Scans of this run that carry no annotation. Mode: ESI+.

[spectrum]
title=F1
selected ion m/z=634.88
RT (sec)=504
- 45.38 17.9
- 158.96 86.8
- 159.00 17.9
- 226.95 100.0
- 227.95 26.7
- 298.93 18.9
- 319.25 17.9
- 501.51 18.2
- 632.45 24.7
- 635.09 19.6

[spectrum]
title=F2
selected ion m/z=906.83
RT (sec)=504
- 134.99 12.1
- 158.97 33.7
- 226.95 100.0
- 228.96 16.1
- 362.92 61.5
- 369.03 12.6
- 371.15 12.6
- 388.32 13.3
- 430.92 28.5
- 636.89 12.8

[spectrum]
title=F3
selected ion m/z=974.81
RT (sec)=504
- 226.95 100.0
- 307.20 14.3
- 319.30 13.7
- 362.92 17.3
- 368.22 16.5
- 430.91 36.8
- 431.92 19.2
- 457.23 13.2
- 657.50 14.6
- 775.84 16.8

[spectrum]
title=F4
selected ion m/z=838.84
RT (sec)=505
- 158.96 42.5
- 226.95 100.0
- 227.98 11.8
- 228.96 11.8
- 294.94 12.0
- 339.14 11.6
- 362.93 30.0
- 430.91 20.4
- 481.23 13.3
- 781.63 11.6

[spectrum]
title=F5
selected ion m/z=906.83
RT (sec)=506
- 158.96 37.8
- 226.43 22.7
- 226.95 100.0
- 294.94 52.5
- 311.30 25.6
- 348.97 24.8
- 362.93 30.7
- 363.93 35.3
- 430.91 54.6
- 608.27 27.3

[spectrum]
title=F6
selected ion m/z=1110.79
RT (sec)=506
- 135.01 30.6
- 226.95 100.0
- 244.54 33.3
- 430.90 69.3
- 447.34 24.7
- 498.89 38.7
- 566.89 36.0
- 655.51 30.1
- 852.33 26.9
- 888.86 23.7

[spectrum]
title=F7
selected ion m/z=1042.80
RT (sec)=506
- 50.15 15.1
- 106.96 17.0
- 131.05 14.2
- 158.96 38.4
- 226.95 100.0
- 362.93 15.9
- 430.91 37.8
- 498.89 22.7
- 566.90 17.5
- 685.40 16.7

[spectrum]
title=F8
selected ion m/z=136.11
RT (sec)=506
- 51.60 37.6
- 106.06 43.6
- 106.32 11.1
- 107.07 44.4
- 109.05 25.6
- 118.06 13.7
- 120.09 73.5
- 121.09 100.0
- 121.11 35.0
- 136.12 28.2

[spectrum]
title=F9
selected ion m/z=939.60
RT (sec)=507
- 68.93 18.4
- 158.96 30.4
- 226.61 19.7
- 226.96 22.4
- 241.15 16.7
- 260.92 20.1
- 301.17 17.1
- 402.84 24.1
- 420.28 18.1
- 939.60 100.0

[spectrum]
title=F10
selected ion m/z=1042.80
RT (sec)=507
- 141.29 26.0
- 155.48 25.5
- 158.97 26.0
- 226.95 100.0
- 294.96 26.0
- 316.52 25.0
- 362.92 92.8
- 430.91 76.9
- 498.89 33.6
- 748.71 26.0

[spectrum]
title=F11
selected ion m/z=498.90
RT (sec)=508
- 52.98 21.1
- 92.65 19.3
- 94.34 22.5
- 143.03 21.6
- 158.96 100.0
- 226.95 39.0
- 443.36 20.6
- 481.31 19.3
- 495.84 19.7
- 497.33 20.6

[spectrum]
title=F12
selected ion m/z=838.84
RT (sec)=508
- 158.96 30.9
- 177.14 15.2
- 191.07 15.5
- 226.95 100.0
- 228.96 19.6
- 294.94 15.7
- 362.93 36.5
- 430.91 46.1
- 498.90 24.9
- 528.82 16.3

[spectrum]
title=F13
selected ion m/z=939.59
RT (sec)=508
- 226.95 100.0
- 319.22 26.5
- 430.91 25.0
- 435.09 24.5
- 498.89 30.4
- 534.85 28.9
- 669.71 24.5
- 703.77 23.5
- 904.67 23.5
- 939.59 70.1

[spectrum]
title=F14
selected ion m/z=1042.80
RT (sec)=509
- 156.72 19.6
- 158.97 34.9
- 195.05 23.9
- 226.95 100.0
- 227.96 19.6
- 362.92 54.9
- 430.91 51.8
- 498.90 39.2
- 685.44 25.1
- 1032.77 21.6

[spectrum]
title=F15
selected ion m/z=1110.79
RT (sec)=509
- 66.03 23.9
- 135.24 33.1
- 226.95 100.0
- 294.95 36.8
- 362.92 53.1
- 367.18 20.9
- 430.91 49.4
- 519.19 21.3
- 859.81 24.3
- 1108.61 26.0

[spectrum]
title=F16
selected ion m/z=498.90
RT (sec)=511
- 130.95 36.5
- 158.96 100.0
- 160.96 36.5
- 162.95 50.3
- 226.96 53.8
- 227.95 33.1
- 327.14 33.8
- 333.21 49.0
- 496.31 34.5
- 496.34 36.5

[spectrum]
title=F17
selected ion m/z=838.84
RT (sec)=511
- 158.96 48.2
- 184.16 11.6
- 226.95 100.0
- 227.95 12.0
- 294.94 29.6
- 301.21 13.5
- 362.93 27.6
- 363.93 18.7
- 430.92 20.7
- 599.52 12.0

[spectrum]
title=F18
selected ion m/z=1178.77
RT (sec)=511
- 145.99 32.8
- 158.96 74.7
- 226.95 100.0
- 228.96 28.1
- 243.55 28.1
- 362.92 67.2
- 430.90 33.9
- 498.88 37.4
- 702.86 35.6
- 800.76 28.7

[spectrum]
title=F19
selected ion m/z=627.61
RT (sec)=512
- 67.17 37.2
- 135.01 36.5
- 158.97 48.3
- 277.19 39.3
- 362.27 40.7
- 624.78 35.2
- 624.81 35.2
- 625.91 35.9
- 627.41 42.1
- 627.61 100.0

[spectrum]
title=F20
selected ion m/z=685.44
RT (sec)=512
- 111.11 8.3
- 226.95 21.5
- 279.12 8.3
- 387.09 8.4
- 573.49 10.6
- 682.45 9.3
- 683.92 11.3
- 685.44 100.0
- 685.54 11.3
- 685.66 11.8

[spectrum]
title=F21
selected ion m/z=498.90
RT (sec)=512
- 149.10 25.0
- 158.96 100.0
- 159.96 20.7
- 160.97 28.4
- 197.04 21.6
- 226.95 35.6
- 230.93 23.6
- 360.22 23.1
- 424.83 21.2
- 497.33 31.7

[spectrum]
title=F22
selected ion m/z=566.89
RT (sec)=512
- 76.31 22.1
- 96.50 19.4
- 105.07 20.9
- 158.96 87.5
- 181.09 19.4
- 226.95 100.0
- 524.31 20.2
- 533.39 20.2
- 564.38 22.1
- 564.83 20.2

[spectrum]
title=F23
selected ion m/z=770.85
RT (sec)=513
- 82.89 13.0
- 123.01 11.9
- 158.96 42.1
- 175.53 10.8
- 226.95 100.0
- 362.92 18.4
- 363.93 10.8
- 446.26 12.8
- 749.80 11.7
- 770.91 16.9

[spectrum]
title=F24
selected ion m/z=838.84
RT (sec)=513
- 158.96 41.8
- 175.12 13.0
- 218.93 14.0
- 226.95 100.0
- 228.95 12.8
- 294.94 20.3
- 362.93 55.1
- 430.91 31.9
- 471.28 13.0
- 477.75 13.5

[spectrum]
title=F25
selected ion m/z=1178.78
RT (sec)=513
- 158.96 42.8
- 215.40 28.1
- 226.95 100.0
- 247.13 27.0
- 359.20 27.0
- 362.93 35.4
- 430.91 70.4
- 438.21 28.1
- 626.47 31.7
- 651.10 27.0

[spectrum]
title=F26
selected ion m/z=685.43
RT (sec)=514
- 108.13 8.3
- 158.97 13.8
- 279.08 8.6
- 350.22 9.1
- 606.36 8.3
- 682.13 8.9
- 682.46 8.6
- 683.42 14.1
- 683.63 9.5
- 685.43 100.0

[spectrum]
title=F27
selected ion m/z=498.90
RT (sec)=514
- 90.97 25.3
- 158.96 100.0
- 159.96 28.9
- 226.95 57.8
- 257.15 25.3
- 263.14 29.5
- 303.11 27.7
- 441.38 36.1
- 471.30 28.3
- 499.29 33.7

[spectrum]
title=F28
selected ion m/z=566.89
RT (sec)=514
- 71.80 16.7
- 86.89 19.3
- 93.74 15.7
- 136.10 16.7
- 143.12 18.0
- 158.96 71.6
- 220.61 15.7
- 226.95 100.0
- 307.21 15.0
- 516.36 15.4

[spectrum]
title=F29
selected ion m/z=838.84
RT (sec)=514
- 104.52 10.6
- 158.96 52.7
- 173.07 10.6
- 178.14 10.9
- 226.95 100.0
- 235.13 10.9
- 294.93 13.0
- 299.19 10.9
- 362.92 40.1
- 430.91 15.3

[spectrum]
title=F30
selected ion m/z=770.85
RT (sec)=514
- 100.50 12.3
- 158.96 31.6
- 171.17 11.2
- 226.95 100.0
- 239.14 11.9
- 294.94 12.3
- 335.18 12.1
- 359.37 12.7
- 366.90 13.7
- 430.90 19.3

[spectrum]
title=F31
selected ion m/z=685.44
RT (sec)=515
- 158.96 17.6
- 442.85 10.5
- 479.30 10.7
- 553.45 11.5
- 597.47 10.7
- 683.53 11.5
- 683.59 13.1
- 685.43 100.0
- 685.60 12.4
- 685.66 15.3

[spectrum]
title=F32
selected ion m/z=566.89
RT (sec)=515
- 62.11 19.1
- 127.11 16.3
- 151.04 21.2
- 158.96 49.7
- 165.16 17.7
- 167.10 18.1
- 181.49 18.1
- 226.95 100.0
- 563.85 16.7
- 564.36 20.1

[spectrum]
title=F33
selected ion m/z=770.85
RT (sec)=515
- 130.92 13.7
- 144.16 14.4
- 158.96 36.2
- 226.95 100.0
- 240.92 13.0
- 362.92 22.5
- 430.91 15.9
- 736.49 13.7
- 767.45 12.8
- 768.64 13.0

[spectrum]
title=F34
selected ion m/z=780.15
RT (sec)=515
- 74.24 40.8
- 119.97 37.7
- 135.00 43.8
- 226.95 100.0
- 330.89 58.4
- 362.92 48.5
- 371.16 54.6
- 388.94 43.8
- 462.85 40.0
- 780.53 37.7

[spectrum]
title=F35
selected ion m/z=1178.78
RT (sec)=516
- 158.97 22.9
- 226.95 100.0
- 362.93 22.5
- 430.91 32.6
- 498.90 26.4
- 499.89 16.3
- 566.88 17.5
- 573.13 17.5
- 634.86 16.3
- 676.77 18.1

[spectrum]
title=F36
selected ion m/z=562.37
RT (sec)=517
- 158.96 41.0
- 184.90 29.2
- 201.23 29.2
- 226.95 100.0
- 231.08 29.8
- 473.28 34.3
- 493.33 28.1
- 558.83 28.1
- 560.86 32.6
- 562.37 92.1

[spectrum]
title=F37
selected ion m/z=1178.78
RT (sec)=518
- 213.03 30.0
- 226.95 100.0
- 227.00 31.1
- 229.17 28.9
- 336.93 40.0
- 430.91 61.7
- 634.88 33.3
- 685.72 31.1
- 788.36 29.4
- 830.36 32.2

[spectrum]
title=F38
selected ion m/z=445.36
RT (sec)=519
- 107.98 84.0
- 128.96 70.0
- 166.08 72.0
- 279.16 100.0
- 389.34 68.0
- 405.29 72.0
- 443.31 80.0
- 443.39 86.0
- 445.32 92.0
- 445.37 68.0

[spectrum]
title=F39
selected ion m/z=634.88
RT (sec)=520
- 151.01 19.7
- 158.96 100.0
- 226.95 76.7
- 227.96 25.2
- 297.00 19.4
- 310.31 18.8
- 362.93 20.4
- 590.72 21.0
- 614.75 21.4
- 631.44 27.5

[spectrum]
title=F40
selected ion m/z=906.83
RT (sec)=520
- 158.96 18.4
- 226.95 100.0
- 250.10 11.8
- 294.94 16.6
- 362.92 19.3
- 430.91 22.7
- 445.37 15.9
- 498.91 12.0
- 702.88 12.9
- 904.62 12.7

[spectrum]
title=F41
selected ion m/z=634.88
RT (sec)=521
- 92.64 15.1
- 138.68 14.8
- 158.96 33.2
- 162.94 20.8
- 226.95 100.0
- 227.95 14.8
- 282.28 14.2
- 283.26 14.2
- 565.84 19.3
- 632.50 15.4

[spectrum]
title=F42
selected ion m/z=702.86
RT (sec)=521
- 46.24 12.2
- 158.96 64.2
- 184.07 11.7
- 209.04 15.6
- 226.95 100.0
- 362.92 17.0
- 364.12 11.9
- 607.72 11.9
- 699.63 13.5
- 702.63 14.9

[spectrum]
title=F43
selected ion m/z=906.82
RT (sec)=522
- 135.00 11.8
- 158.96 29.6
- 226.95 100.0
- 362.92 22.8
- 363.94 13.2
- 430.92 37.1
- 434.88 12.5
- 483.31 12.5
- 526.42 17.5
- 702.89 13.0

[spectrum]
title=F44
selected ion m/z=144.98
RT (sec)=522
- 49.16 21.6
- 70.42 23.0
- 103.95 54.0
- 119.08 31.7
- 121.97 100.0
- 123.95 19.4
- 123.96 30.2
- 129.59 26.6
- 131.96 50.3
- 132.96 23.7

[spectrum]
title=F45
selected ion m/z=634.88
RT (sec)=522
- 62.41 33.7
- 91.39 29.4
- 158.96 54.4
- 162.27 31.2
- 226.95 100.0
- 227.96 35.0
- 231.96 29.4
- 487.42 32.5
- 598.90 59.4
- 615.74 34.4

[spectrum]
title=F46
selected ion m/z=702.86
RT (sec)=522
- 90.98 12.7
- 98.16 13.4
- 158.96 86.9
- 226.95 100.0
- 362.94 18.2
- 362.98 14.4
- 641.53 12.7
- 678.12 13.9
- 700.47 14.1
- 700.63 16.7

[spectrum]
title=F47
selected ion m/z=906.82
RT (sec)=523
- 63.20 8.1
- 158.97 21.5
- 160.03 10.3
- 226.95 100.0
- 283.23 8.3
- 334.11 8.3
- 362.92 29.2
- 365.12 8.4
- 430.90 10.4
- 904.55 9.9

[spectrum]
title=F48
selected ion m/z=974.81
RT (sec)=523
- 158.97 23.0
- 158.98 28.0
- 226.95 100.0
- 259.16 19.6
- 286.99 19.3
- 294.93 21.5
- 362.92 40.8
- 430.91 52.3
- 683.84 19.0
- 971.80 20.3

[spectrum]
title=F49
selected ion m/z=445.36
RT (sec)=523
- 60.09 47.2
- 63.07 39.8
- 157.80 41.7
- 161.14 36.1
- 173.08 58.3
- 175.03 36.1
- 362.27 33.3
- 413.13 36.1
- 445.33 50.9
- 445.37 100.0

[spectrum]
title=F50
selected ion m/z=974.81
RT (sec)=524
- 120.58 10.7
- 121.59 10.1
- 158.96 13.5
- 226.95 100.0
- 294.94 10.7
- 362.92 29.5
- 362.99 14.3
- 430.92 15.6
- 566.89 11.4
- 970.67 11.5

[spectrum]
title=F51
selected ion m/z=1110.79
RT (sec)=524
- 158.97 35.4
- 193.12 11.9
- 226.95 100.0
- 362.93 20.4
- 399.30 12.1
- 430.91 22.6
- 431.00 12.4
- 445.37 19.2
- 498.90 20.0
- 566.87 17.1

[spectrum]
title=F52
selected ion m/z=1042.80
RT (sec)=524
- 132.09 24.0
- 226.95 100.0
- 294.94 21.7
- 362.93 61.8
- 422.85 18.7
- 430.91 60.7
- 498.89 74.2
- 525.46 19.8
- 564.88 19.8
- 566.88 40.1

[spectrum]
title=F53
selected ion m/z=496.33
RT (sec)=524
- 82.51 24.6
- 90.97 26.7
- 106.08 32.5
- 135.00 33.0
- 158.96 100.0
- 211.10 26.7
- 226.94 66.0
- 226.96 69.1
- 496.25 23.6
- 496.32 56.0

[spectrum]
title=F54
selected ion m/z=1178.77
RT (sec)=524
- 226.95 100.0
- 291.08 32.7
- 362.93 58.5
- 430.90 60.3
- 432.21 28.7
- 447.92 29.2
- 498.90 36.3
- 566.90 31.6
- 691.41 32.7
- 775.32 29.8

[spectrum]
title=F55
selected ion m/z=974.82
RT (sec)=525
- 158.96 81.8
- 226.95 100.0
- 226.98 26.1
- 298.90 15.5
- 362.92 39.2
- 366.90 19.2
- 430.91 65.0
- 432.91 24.0
- 596.85 16.7
- 817.39 16.1

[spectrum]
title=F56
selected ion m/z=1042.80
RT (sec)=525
- 147.42 22.3
- 158.97 32.5
- 216.93 17.3
- 226.95 100.0
- 294.95 20.1
- 297.00 18.0
- 362.93 49.9
- 430.91 31.3
- 637.52 16.1
- 685.42 16.4

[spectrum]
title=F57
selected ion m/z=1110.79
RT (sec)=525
- 140.09 22.0
- 158.98 36.6
- 226.95 100.0
- 294.93 22.0
- 362.92 34.9
- 430.91 34.9
- 434.90 25.4
- 465.22 22.4
- 498.90 73.3
- 794.12 23.3

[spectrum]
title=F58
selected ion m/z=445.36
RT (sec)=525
- 81.38 24.9
- 101.11 24.3
- 107.97 27.1
- 165.11 27.1
- 311.30 25.4
- 368.83 29.3
- 403.16 28.7
- 430.32 24.9
- 445.28 35.4
- 445.37 100.0

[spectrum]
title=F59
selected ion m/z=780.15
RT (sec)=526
- 90.99 35.1
- 158.96 30.3
- 226.95 100.0
- 361.26 31.0
- 430.91 50.6
- 471.91 31.5
- 725.29 29.2
- 763.51 31.5
- 779.84 29.2
- 780.02 28.0

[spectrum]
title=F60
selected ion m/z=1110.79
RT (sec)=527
- 158.97 48.5
- 226.95 90.7
- 307.10 28.4
- 362.93 33.8
- 430.92 100.0
- 498.98 33.3
- 566.90 34.8
- 634.88 35.8
- 701.01 27.0
- 805.74 28.9

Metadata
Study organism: Actinomyces
MS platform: maXis
Dataset: ICBG Stuffs Upload
Accession: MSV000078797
